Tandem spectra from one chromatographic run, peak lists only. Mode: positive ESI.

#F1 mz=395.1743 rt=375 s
98.0966 <100>
182.1537 <16>
311.1168 <54>
312.1197 <5>

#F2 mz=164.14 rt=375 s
72.9376 <15>
90.9480 <6>
113.9638 <54>
131.9742 <16>
164.1432 <100>

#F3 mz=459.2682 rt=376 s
63.9771 <15>
81.0701 <4>
283.2620 <10>
421.2921 <100>
422.2951 <59>
423.2974 <12>

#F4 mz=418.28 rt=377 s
55.0549 <23>
57.0342 <19>
67.0548 <70>
69.0704 <30>
71.0861 <8>
79.0547 <16>
81.0703 <96>
83.0859 <22>
85.1016 <10>
91.0546 <9>
93.0702 <28>
95.0858 <100>
96.0891 <8>
97.1015 <11>
105.0701 <8>
107.0857 <22>
109.1013 <43>
119.0857 <9>
121.1012 <21>
123.1169 <14>
133.1011 <10>
135.1167 <13>

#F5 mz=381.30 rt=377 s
67.0548 <66>
69.0705 <22>
71.0861 <19>
79.0547 <20>
81.0704 <97>
83.0860 <18>
85.1016 <13>
93.0702 <44>
95.0859 <100>
105.0702 <14>
107.0858 <41>
109.1014 <50>
119.0856 <12>
121.1013 <45>
123.1169 <19>
131.0855 <21>
133.1012 <12>
135.1168 <30>
145.1012 <17>
149.1324 <22>
163.1480 <11>
289.2523 <27>

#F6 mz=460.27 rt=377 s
421.2922 <100>
422.2957 <57>
423.2984 <22>
424.3005 <5>

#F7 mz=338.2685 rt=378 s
57.0705 <6>
60.0450 <11>
67.0548 <13>
69.0703 <8>
71.0860 <8>
81.0703 <19>
83.0859 <7>
93.0701 <7>
95.0858 <21>
97.1014 <7>
109.1013 <8>
121.1012 <9>
140.1069 <14>
142.1587 <9>
166.1218 <6>
261.2210 <14>
278.2474 <29>
296.2580 <100>
297.2616 <12>
310.2733 <7>
320.2593 <6>
338.2686 <10>

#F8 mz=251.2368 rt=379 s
55.0549 <13>
57.0341 <33>
57.0705 <34>
67.0548 <37>
69.0704 <24>
71.0860 <29>
73.0474 <10>
81.0703 <58>
83.0859 <16>
85.0652 <7>
91.0578 <17>
93.0701 <12>
95.0858 <100>
97.1014 <12>
107.0855 <8>
109.1014 <41>
121.1011 <15>
123.1170 <6>
135.1168 <9>
169.1585 <45>
229.0744 <20>
251.2372 <8>

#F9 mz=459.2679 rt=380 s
283.2592 <4>
421.2916 <100>
422.2954 <50>

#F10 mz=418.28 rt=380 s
55.0549 <24>
57.0341 <21>
57.0705 <10>
67.0548 <77>
69.0704 <29>
71.0861 <10>
79.0547 <18>
81.0703 <100>
83.0859 <21>
85.1015 <13>
93.0702 <23>
95.0858 <99>
96.0890 <9>
97.1014 <9>
105.0700 <11>
107.0857 <22>
109.1013 <38>
119.0856 <12>
121.1012 <19>
123.1169 <14>
133.1010 <12>
135.1165 <13>

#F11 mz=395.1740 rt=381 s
98.0967 <100>
182.1538 <16>
189.0053 <6>
311.1167 <53>
312.1177 <5>

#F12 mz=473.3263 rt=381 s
55.0547 <7>
67.0548 <69>
69.0704 <14>
79.0549 <8>
81.0703 <100>
83.0858 <12>
93.0704 <9>
95.0858 <83>
97.1013 <6>
99.0807 <6>
107.0859 <9>
109.1013 <35>
119.0856 <6>
121.0647 <11>
121.1009 <10>
123.1169 <15>
130.0496 <10>
133.1010 <7>
135.1164 <9>
137.1324 <6>
149.1319 <5>
201.1632 <4>

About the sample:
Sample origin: Euphorbiaceae
Mass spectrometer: Q-Exactive Plus
Preparation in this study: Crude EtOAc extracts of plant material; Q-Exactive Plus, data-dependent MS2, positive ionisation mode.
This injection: setting: New Caledonia; material: plant crude extract; method: Q-Exactive Plus, ddMS2, positive mode; extract: ethyl acetate
Data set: New Caledonian Euphorbiaceae part1
Accession: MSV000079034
